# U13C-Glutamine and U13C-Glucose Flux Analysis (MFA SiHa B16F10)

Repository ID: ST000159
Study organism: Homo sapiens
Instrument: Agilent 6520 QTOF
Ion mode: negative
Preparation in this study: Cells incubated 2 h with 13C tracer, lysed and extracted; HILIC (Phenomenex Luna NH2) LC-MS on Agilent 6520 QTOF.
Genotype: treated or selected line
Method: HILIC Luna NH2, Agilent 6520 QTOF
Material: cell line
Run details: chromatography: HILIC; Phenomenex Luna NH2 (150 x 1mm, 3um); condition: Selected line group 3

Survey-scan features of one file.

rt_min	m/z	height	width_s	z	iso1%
24.45	345.015	1.8e3	39	-	-
24.45	561.807	1.5e3	6	-	-
24.45	450.799	1.3e3	5	-	-
24.47	350.917	1.2e3	18	-	-
24.49	698.758	1.6e3	48	-	-
24.50	168.965	1.8e3	88	-	-
24.50	598.816	1.3e3	11	-	-
24.50	813.747	1.2e3	148	-	-
24.50	196.991	1.2e3	21	-	-
24.50	546.769	1.1e3	62	-	-
24.50	715.762	1.1e3	84	-	-
24.54	409.825	1.2e3	12	-	-
24.55	555.813	1.5e3	82	-	-
24.55	196.994	1.4e3	9	-	-
24.55	572.768	1.2e3	11	-	-
24.57	674.787	1.5e3	30	-	-
24.59	260.922	2.8e3	9	-	-
24.59	640.783	2.6e3	308	-	-
24.59	340.896	1.9e3	81	-	-
24.59	195.032	1.2e3	12	-	-
24.59	659.786	1.1e3	7	-	-
24.60	637.786	3.1e3	308	-	-
24.60	450.798	1.6e3	13	-	-
24.60	433.836	1.4e3	16	-	-
24.60	193.056	1.3e3	7	-	-
24.64	285.048	2.4e3	169	-	-
24.64	562.821	1.3e3	11	-	-
24.65	276.881	3.2e3	193	-	-
24.65	208.071	1.2e3	20	-	-
24.65	438.882	1.1e3	19	-	-
24.65	177.036	1.1e3	7	-	-
24.67	176.936	2.2e3	28	-	-
24.67	512.795	1.9e3	218	-	-
24.67	355.857	1.6e3	43	-	-
24.67	215.914	1.2e3	62	-	-
24.69	882.746	1.3e3	71	-	-
24.69	820.734	1.1e3	182	-	-
24.70	192.904	2.7e3	101	-	-
24.72	434.840	1.4e3	11	-	-
24.72	514.947	1.3e3	98	1	42
24.72	611.787	1.1e3	83	-	-
24.74	374.853	3.2e3	109	-	-
24.75	559.809	1.6e3	178	-	-
24.75	486.803	1.3e3	56	-	-
24.75	659.792	1.1e3	11	-	-
24.77	275.110	1.3e3	7	-	-
24.77	372.955	1.2e3	20	-	-
24.77	794.736	1.2e3	135	-	-
24.80	260.920	3.0e3	133	-	-
24.80	276.928	1.6e3	24	-	-
24.82	295.890	2.8e3	160	-	-
24.84	253.021	2.9e3	138	-	-
24.84	408.827	2.7e3	39	-	-
24.84	556.808	1.2e3	39	-	-
24.85	598.819	1.4e3	16	-	-
24.85	177.042	1.3e3	9	-	-
24.87	285.097	1.5e3	13	-	-
24.87	350.915	1.4e3	34	-	-
24.89	177.039	1.2e3	19	-	-
24.90	434.835	1.3e3	8	1	44
24.90	590.772	1.2e3	9	-	-
24.92	137.043	1.1e3	228	-	-
24.94	701.797	1.7e3	126	-	-
24.94	285.094	1.5e3	15	-	-
24.95	272.882	1.5e3	42	-	-
24.97	459.831	1.8e3	333	-	-
24.97	296.883	1.6e3	122	-	-
24.97	275.106	1.4e3	22	-	-
24.99	270.932	1.6e3	26	-	-
25.00	544.842	1.2e3	9	-	-
25.02	516.802	2.4e3	4	-	-
25.02	648.808	1.2e3	107	-	-
25.04	452.821	2.9e3	298	-	-
25.04	348.861	1.9e3	15	-	-
25.04	330.897	1.7e3	31	-	-
25.04	632.787	1.5e3	58	-	-
25.04	804.760	1.3e3	10	-	-
25.04	673.767	1.3e3	54	-	-
25.04	212.916	1.2e3	8	-	-
25.05	256.960	1.1e3	74	-	-
25.09	674.786	1.4e3	16	-	-
25.09	404.981	1.1e3	5	-	-
25.09	515.798	1.1e3	11	-	-
25.10	193.055	1.7e3	72	-	-
25.12	452.817	2.7e3	12	1	38
25.12	312.838	1.4e3	15	-	-
25.12	576.821	1.3e3	75	-	-
25.14	392.846	2.2e3	15	-	-
25.14	597.812	1.6e3	10	-	-
25.14	235.923	1.4e3	75	-	-
25.14	313.897	1.4e3	14	-	-
25.15	392.850	2.4e3	101	-	-
25.15	702.798	1.2e3	63	-	-
25.17	254.957	1.4e3	7	-	-
25.19	174.059	2.1e3	234	-	-
25.19	735.769	2.1e3	223	-	-
25.19	417.872	1.2e3	38	-	-
25.20	332.883	2.6e3	51	-	-
25.20	502.838	2.5e3	115	-	-
25.20	521.847	1.5e3	109	-	-
